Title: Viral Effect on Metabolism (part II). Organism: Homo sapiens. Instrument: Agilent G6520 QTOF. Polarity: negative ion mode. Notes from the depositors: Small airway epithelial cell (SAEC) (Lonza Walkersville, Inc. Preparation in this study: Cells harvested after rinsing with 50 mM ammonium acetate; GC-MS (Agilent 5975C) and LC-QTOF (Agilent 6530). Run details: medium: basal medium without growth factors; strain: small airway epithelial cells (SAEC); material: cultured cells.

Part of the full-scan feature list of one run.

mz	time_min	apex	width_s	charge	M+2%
173.959	12.28	1.2e3	8	-	-
194.981	12.28	1.2e3	15	-	-
211.067	12.28	1.1e3	16	-	-
196.989	12.30	1.4e3	25	-	-
308.099	12.30	1.4e3	12	-	-
192.902	12.30	1.3e3	40	-	-
155.946	12.30	1.0e3	36	-	-
662.370	12.30	1.0e3	126	-	-
254.957	12.32	2.4e3	28	-	-
274.053	12.32	2.2e3	70	-	-
446.246	12.32	1.3e3	30	-	-
583.350	12.32	1.3e3	47	-	-
471.260	12.32	1.3e3	42	-	-
530.304	12.32	1.1e3	13	-	-
325.018	12.33	1.5e3	12	-	-
330.980	12.33	1.4e3	30	-	-
352.860	12.33	1.2e3	29	-	-
357.217	12.33	1.1e3	9	-	-
431.177	12.33	9.7e2	23	-	-
238.092	12.35	9.7e2	17	-	-
472.253	12.37	1.7e3	55	-	-
261.057	12.37	1.6e3	42	-	-
273.020	12.37	1.5e3	24	-	-
176.929	12.37	1.3e3	83	-	-
316.060	12.37	1.1e3	45	-	-
201.026	12.38	2.5e3	20	-	-
515.292	12.38	2.4e3	111	1	-
513.295	12.38	1.6e3	9	-	-
291.096	12.38	1.4e3	14	-	-
232.916	12.38	1.4e3	16	-	-
463.286	12.38	1.4e3	8	-	-
262.073	12.38	1.3e3	99	-	-
199.170	12.38	1.0e3	53	-	-
177.983	12.38	1.0e3	15	-	-
210.915	12.40	2.0e3	45	-	-
173.957	12.40	1.5e3	74	-	-
339.037	12.40	1.2e3	13	-	-
302.889	12.40	1.1e3	18	-	-
488.285	12.42	2.0e3	7	-	-
490.283	12.42	1.2e3	20	-	-
531.286	12.42	1.1e3	10	-	-
225.078	12.43	1.1e3	36	-	-
450.306	12.43	1.1e3	28	-	-
238.898	12.43	1.1e3	9	-	-
271.010	12.43	1.0e3	7	-	-
132.936	12.45	2.9e3	74	-	-
114.926	12.45	1.5e3	65	-	-
476.322	12.45	1.3e3	13	-	-
488.279	12.47	2.1e3	85	-	-
366.843	12.47	1.4e3	39	-	-
196.994	12.47	1.1e3	9	-	-
244.905	12.48	3.0e3	34	-	-
209.068	12.48	1.8e3	21	-	-
228.931	12.48	1.4e3	34	-	-
462.273	12.48	1.0e3	27	-	-
260.879	12.50	3.0e3	37	-	-
517.279	12.50	1.4e3	6	-	-
294.899	12.50	1.3e3	23	-	-
339.032	12.50	1.3e3	33	-	-
174.059	12.52	2.1e3	81	-	-
206.913	12.52	1.5e3	32	-	-
497.277	12.52	1.1e3	70	-	-
236.861	12.53	2.6e3	34	-	-
222.888	12.53	1.5e3	38	-	-
448.788	12.53	1.1e3	27	-	-
269.044	12.55	1.0e3	42	-	-
342.825	12.57	2.1e3	31	-	-
275.104	12.57	1.4e3	16	-	-
501.265	12.57	1.0e3	40	-	-
209.071	12.58	1.7e3	9	-	-
391.246	12.58	1.4e3	87	-	-
529.282	12.58	1.3e3	32	-	-
271.014	12.58	1.2e3	11	-	-
603.347	12.58	9.6e2	36	-	-
417.269	12.60	1.6e3	105	-	-
253.065	12.60	1.2e3	8	-	-
503.277	12.62	1.8e3	84	-	-
414.252	12.62	1.7e3	45	-	-
583.344	12.62	1.2e3	38	-	-
276.049	12.62	9.8e2	17	-	-
325.021	12.63	1.6e3	11	-	-
663.353	12.63	1.4e3	30	-	-
194.938	12.63	1.3e3	14	-	-
495.275	12.63	1.0e3	17	-	-
271.082	12.65	1.5e3	37	-	-
462.273	12.65	1.1e3	5	-	-
382.817	12.65	1.0e3	56	-	-
608.383	12.67	1.3e3	40	-	-
255.025	12.68	1.9e3	40	-	-
513.289	12.68	1.6e3	35	-	-
271.010	12.68	1.5e3	8	-	-
334.143	12.68	1.3e3	61	-	-
580.962	12.68	1.1e3	20	-	-
220.065	12.70	1.9e3	125	-	-
230.990	12.70	1.7e3	38	-	-
591.334	12.70	1.6e3	116	-	-
304.169	12.70	1.6e3	44	-	-
471.264	12.70	1.4e3	41	-	-
365.234	12.70	1.3e3	19	-	-
202.054	12.72	2.7e3	127	-	-
461.284	12.72	2.7e3	93	-	-
263.040	12.72	1.8e3	36	-	-
205.052	12.72	1.5e3	23	-	-
583.349	12.72	1.4e3	13	-	-
501.273	12.72	1.0e3	11	-	-
388.131	12.73	1.3e3	34	-	-
261.126	12.73	1.2e3	32	-	-
475.298	12.75	1.8e3	88	-	-
291.101	12.75	1.7e3	37	-	-
275.103	12.75	1.4e3	16	-	-
450.306	12.75	1.3e3	10	-	-
232.921	12.75	1.1e3	31	-	-
516.291	12.77	1.1e3	12	-	-
621.361	12.77	1.0e3	9	-	-
449.289	12.78	2.3e3	92	-	-
635.358	12.78	1.6e3	99	-	-
599.377	12.78	1.5e3	108	-	-
450.311	12.78	1.3e3	18	-	-
345.092	12.78	1.2e3	9	-	-
1177.238	12.80	1.9e3	5	-	-
281.247	12.80	1.7e3	35	-	-
418.250	12.80	1.3e3	48	-	-
196.993	12.80	1.3e3	25	-	-
807.991	12.80	1.2e3	16	-	-
637.343	12.80	1.2e3	17	-	-
691.975	12.80	1.0e3	67	-	-
489.280	12.82	3.0e3	28	-	-
325.017	12.82	1.7e3	20	-	-
446.252	12.82	1.1e3	24	-	-
435.284	12.83	2.1e3	69	-	-
460.303	12.83	1.3e3	23	-	-
294.900	12.83	1.0e3	12	-	-
473.282	12.85	2.7e3	63	-	-
514.299	12.85	2.4e3	87	-	-
517.285	12.85	1.6e3	26	-	-
275.107	12.85	1.3e3	20	-	-
345.088	12.85	1.2e3	12	-	-
258.921	12.85	1.2e3	64	-	-
140.941	12.85	1.1e3	35	-	-
215.035	12.85	1.0e3	32	-	-
505.265	12.85	9.7e2	4	-	-
365.230	12.87	1.6e3	22	-	-
448.267	12.87	1.4e3	35	-	-
248.048	12.87	1.4e3	12	-	-
474.265	12.87	1.3e3	11	-	-
365.109	12.87	9.6e2	35	-	-
271.013	12.88	1.6e3	9	-	-
472.252	12.88	1.3e3	20	-	-
530.299	12.88	1.2e3	32	-	-
132.995	12.90	1.5e3	60	-	-
347.212	12.90	1.4e3	39	-	-
501.266	12.90	1.3e3	21	-	-
330.983	12.90	1.2e3	7	-	-
444.246	12.90	1.1e3	13	-	-
664.339	12.90	9.6e2	11	-	-
463.280	12.92	1.7e3	10	-	-
502.254	12.92	1.5e3	52	-	-
334.144	12.92	1.2e3	16	-	-
462.279	12.92	1.1e3	13	-	-
351.098	12.92	1.0e3	30	-	-
253.068	12.93	1.3e3	14	-	-
495.276	12.95	1.1e3	6	-	-
209.979	12.97	2.6e3	8	-	-
291.924	12.97	1.1e3	5	-	-
206.911	12.97	1.0e3	7	-	-
388.129	12.97	1.0e3	8	-	-
275.950	12.98	2.0e3	8	-	-
287.049	12.98	1.9e3	10	-	-
194.003	12.98	1.9e3	8	-	-
448.270	12.98	1.4e3	7	-	-
259.976	12.98	1.2e3	7	-	-
155.010	12.98	1.1e3	11	-	-
351.091	12.98	1.0e3	8	-	-
115.004	13.00	2.1e3	10	-	-
88.040	13.00	1.5e3	9	-	-
114.020	13.00	1.1e3	6	-	-
280.986	13.02	1.5e3	11	-	-
275.103	13.03	1.1e3	7	-	-
305.939	13.05	2.6e3	15	-	-
323.047	13.05	2.4e3	7	-	-
329.958	13.05	1.3e3	19	-	-
345.932	13.05	1.0e3	16	-	-
339.025	13.07	2.6e3	7	-	-
225.991	13.07	1.1e3	16	-	-
204.004	13.08	1.1e3	14	-	-
273.991	13.10	2.1e3	18	-	-
250.030	13.10	1.4e3	22	-	-
266.004	13.10	1.3e3	15	-	-
415.008	13.10	1.2e3	13	-	-
435.280	13.10	1.0e3	5	-	-
560.026	13.12	2.5e3	10	1	-
522.069	13.12	1.9e3	12	-	-
430.980	13.12	1.4e3	15	-	-
392.993	13.12	1.1e3	6	-	-
544.052	13.13	3.0e3	10	1	19
538.045	13.13	1.7e3	10	-	-
528.077	13.13	1.5e3	9	-	-
406.966	13.13	1.3e3	10	-	-
566.034	13.13	1.2e3	9	-	-
576.002	13.13	1.2e3	10	-	-
